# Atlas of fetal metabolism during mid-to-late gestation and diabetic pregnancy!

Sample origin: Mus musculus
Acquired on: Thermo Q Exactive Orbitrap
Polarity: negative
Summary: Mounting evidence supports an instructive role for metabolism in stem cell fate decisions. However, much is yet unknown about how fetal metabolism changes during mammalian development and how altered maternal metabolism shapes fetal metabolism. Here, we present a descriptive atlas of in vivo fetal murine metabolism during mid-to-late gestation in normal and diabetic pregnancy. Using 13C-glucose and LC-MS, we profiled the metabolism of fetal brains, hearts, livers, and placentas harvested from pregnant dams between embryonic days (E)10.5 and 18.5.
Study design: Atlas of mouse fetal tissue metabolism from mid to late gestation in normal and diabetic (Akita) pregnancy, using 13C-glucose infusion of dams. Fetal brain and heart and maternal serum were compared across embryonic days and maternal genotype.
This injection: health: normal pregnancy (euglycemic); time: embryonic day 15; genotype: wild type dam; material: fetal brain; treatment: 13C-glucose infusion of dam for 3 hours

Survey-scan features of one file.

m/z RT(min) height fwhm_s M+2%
304.552 10.30 4.3e4 20 -
366.925 10.30 4.1e4 20 -
88.996 10.30 3.8e4 20 -
340.929 10.30 3.8e4 13 -
465.980 10.30 3.1e4 23 -
736.225 10.30 2.9e4 13 -
89.009 10.30 2.8e4 16 -
812.215 10.30 2.7e4 13 -
116.981 10.30 2.7e4 30 -
351.056 10.30 2.4e4 13 -
110.968 10.30 2.2e4 16 -
138.986 10.30 1.9e4 20 -
307.079 10.30 1.7e4 24 -
720.107 10.30 1.4e4 19 -
246.061 10.35 1.7e5 17 -
247.056 10.35 1.5e5 17 -
313.003 10.35 1.1e5 40 -
365.035 10.35 7.7e4 20 -
186.964 10.35 7.5e4 23 -
244.951 10.35 4.3e4 17 -
228.920 10.35 3.9e4 16 -
229.046 10.35 3.1e4 17 -
137.026 10.35 1.9e4 323 -
289.948 10.35 1.9e4 20 -
252.914 10.41 2.3e5 17 -
166.974 10.41 2.3e5 17 -
344.028 10.41 1.4e5 10 -
169.984 10.41 7.0e4 17 -
96.948 10.41 6.4e4 14 -
96.933 10.41 5.8e4 17 -
401.049 10.41 4.8e4 14 -
395.086 10.41 3.7e4 24 -
390.980 10.41 3.4e4 40 -
312.007 10.41 2.9e4 36 -
152.916 10.41 2.8e4 14 -
184.895 10.41 2.6e4 34 -
336.049 10.41 2.4e4 17 -
194.905 10.41 2.1e4 17 -
180.942 10.41 2.1e4 14 -
99.007 10.41 1.5e4 47 -
118.940 10.46 2.5e5 20 -
264.942 10.46 1.8e5 14 -
348.901 10.46 1.1e5 17 -
216.917 10.46 9.2e4 20 -
308.047 10.46 7.5e4 20 -
158.933 10.46 7.1e4 20 -
271.924 10.46 5.2e4 14 -
272.913 10.46 5.0e4 14 -
254.903 10.46 4.7e4 17 -
97.958 10.46 4.2e4 14 -
282.952 10.46 3.7e4 14 -
232.882 10.46 3.6e4 14 -
306.997 10.46 3.5e4 14 -
96.983 10.46 3.4e4 24 -
238.900 10.46 2.8e4 14 -
136.938 10.46 2.8e4 17 -
298.036 10.46 2.3e4 14 -
134.914 10.46 2.2e4 14 -
136.951 10.46 2.1e4 14 -
218.943 10.46 2.1e4 14 -
254.990 10.52 4.9e4 17 -
195.000 10.52 2.8e4 28 -
336.015 10.52 2.7e4 21 -
273.001 10.52 2.3e4 14 -
288.986 10.58 2.0e5 21 -
526.908 10.58 5.0e4 31 -
252.959 10.58 5.0e4 24 -
602.903 10.58 4.2e4 24 -
275.016 10.58 4.1e4 28 -
586.059 10.58 3.3e4 17 -
224.082 10.58 2.2e4 394 -
300.949 10.58 1.8e4 17 -
131.024 10.64 2.2e5 11 -
402.993 10.64 2.0e5 24 10
485.969 10.64 1.4e5 24 -
85.028 10.64 1.3e5 14 -
290.993 10.64 9.0e4 17 -
289.990 10.64 7.8e4 17 -
507.938 10.64 5.0e4 21 -
493.944 10.64 4.9e4 17 -
240.976 10.64 4.8e4 17 -
520.905 10.64 4.2e4 24 -
310.966 10.64 3.9e4 24 -
290.966 10.64 3.4e4 21 -
463.998 10.64 3.4e4 27 -
323.027 10.64 3.3e4 21 -
184.951 10.64 3.0e4 72 -
220.503 10.64 3.0e4 14 -
522.939 10.64 3.0e4 24 -
542.927 10.64 2.7e4 17 -
580.936 10.64 2.5e4 20 -
158.923 10.64 2.3e4 21 -
200.992 10.64 2.1e4 21 -
180.520 10.64 2.1e4 17 -
273.464 10.64 2.0e4 24 -
133.031 10.64 1.9e4 17 -
447.032 10.64 1.5e4 17 -
226.953 10.64 1.5e4 153 -
372.969 10.70 2.3e5 24 -
191.089 10.70 2.2e5 21 -
191.027 10.70 1.8e5 24 -
177.021 10.70 1.6e5 21 -
293.996 10.70 1.1e5 31 -
373.972 10.70 1.0e5 24 -
374.976 10.70 1.0e5 24 16
132.028 10.70 9.7e4 21 -
191.991 10.70 9.7e4 20 -
193.096 10.70 9.6e4 14 -
114.017 10.70 9.3e4 31 -
487.976 10.70 8.9e4 24 -
191.031 10.70 8.1e4 34 -
233.005 10.70 8.0e4 24 -
191.000 10.70 7.8e4 27 -
298.002 10.70 7.3e4 24 -
371.973 10.70 6.2e4 24 -
86.031 10.70 6.2e4 24 -
192.029 10.70 5.0e4 34 -
193.032 10.70 4.9e4 38 -
191.039 10.70 4.8e4 27 -
178.025 10.70 4.7e4 21 -
247.009 10.70 3.8e4 20 -
265.466 10.70 3.8e4 21 -
194.101 10.70 3.7e4 21 -
193.037 10.70 3.7e4 27 -
450.946 10.70 3.3e4 20 -
126.987 10.70 3.1e4 17 -
194.057 10.70 2.6e4 34 -
509.944 10.70 2.6e4 24 -
89.014 10.70 2.4e4 17 -
87.035 10.70 2.3e4 17 -
602.917 10.70 2.2e4 20 -
182.981 10.70 2.2e4 69 -
254.469 10.70 1.9e4 17 -
219.022 10.70 1.9e4 17 -
138.018 10.70 1.8e4 545 -
148.032 10.70 1.7e4 20 -
236.173 10.70 1.5e4 117 -
212.988 10.75 2.4e5 24 -
230.999 10.75 2.0e5 24 -
296.999 10.75 1.9e5 27 -
87.007 10.75 1.5e5 21 -
214.995 10.75 1.1e5 20 -
213.992 10.75 9.3e4 20 -
604.067 10.75 8.4e4 20 -
232.002 10.75 7.6e4 24 -
215.007 10.75 6.7e4 31 -
88.010 10.75 6.3e4 20 -
217.014 10.75 5.0e4 27 -
610.087 10.75 3.9e4 20 -
296.003 10.75 3.8e4 24 -
606.074 10.75 3.8e4 17 -
407.034 10.75 3.6e4 17 -
111.018 10.75 3.6e4 48 -
299.005 10.75 3.5e4 27 -
215.998 10.75 3.4e4 20 -
232.996 10.75 3.4e4 17 -
607.077 10.75 3.4e4 20 -
234.009 10.75 3.3e4 20 -
406.031 10.75 3.1e4 13 -
214.985 10.75 3.0e4 20 -
115.021 10.75 2.7e4 20 -
218.018 10.75 2.4e4 17 -
216.011 10.75 2.3e4 41 -
172.983 10.75 2.2e4 14 -
236.989 10.75 2.0e4 38 -
113.023 10.75 1.8e4 281 -
407.021 10.75 1.8e4 13 -
117.054 10.75 1.7e4 504 -
312.973 10.75 1.6e4 24 -
311.981 10.75 1.5e4 31 -
122.031 10.75 1.5e4 469 -
213.000 10.81 1.5e5 31 -
366.025 10.81 1.2e5 20 22
191.994 10.81 9.2e4 24 -
262.056 10.81 9.1e4 20 -
214.004 10.81 6.0e4 27 -
190.987 10.81 5.6e4 31 -
190.983 10.81 5.3e4 34 -
234.983 10.81 4.8e4 38 -
252.981 10.81 3.9e4 31 -
246.976 10.81 3.4e4 24 -
372.045 10.81 3.2e4 17 -
182.979 10.81 2.9e4 109 -
369.035 10.81 2.9e4 17 -
405.027 10.81 2.7e4 17 -
193.061 10.81 2.3e4 31 -
408.037 10.81 2.2e4 14 -
526.926 10.81 2.2e4 30 -
182.508 10.81 2.1e4 17 -
235.986 10.81 1.7e4 38 -
312.984 10.81 1.6e4 31 -
202.009 10.81 1.6e4 17 -
248.983 10.81 1.4e4 24 -
190.949 10.87 1.8e5 17 -
182.897 10.87 9.9e4 27 -
192.955 10.87 8.0e4 27 -
191.952 10.87 7.6e4 17 -
175.023 10.87 5.9e4 38 -
310.977 10.87 3.6e4 38 -
193.956 10.87 3.4e4 27 -
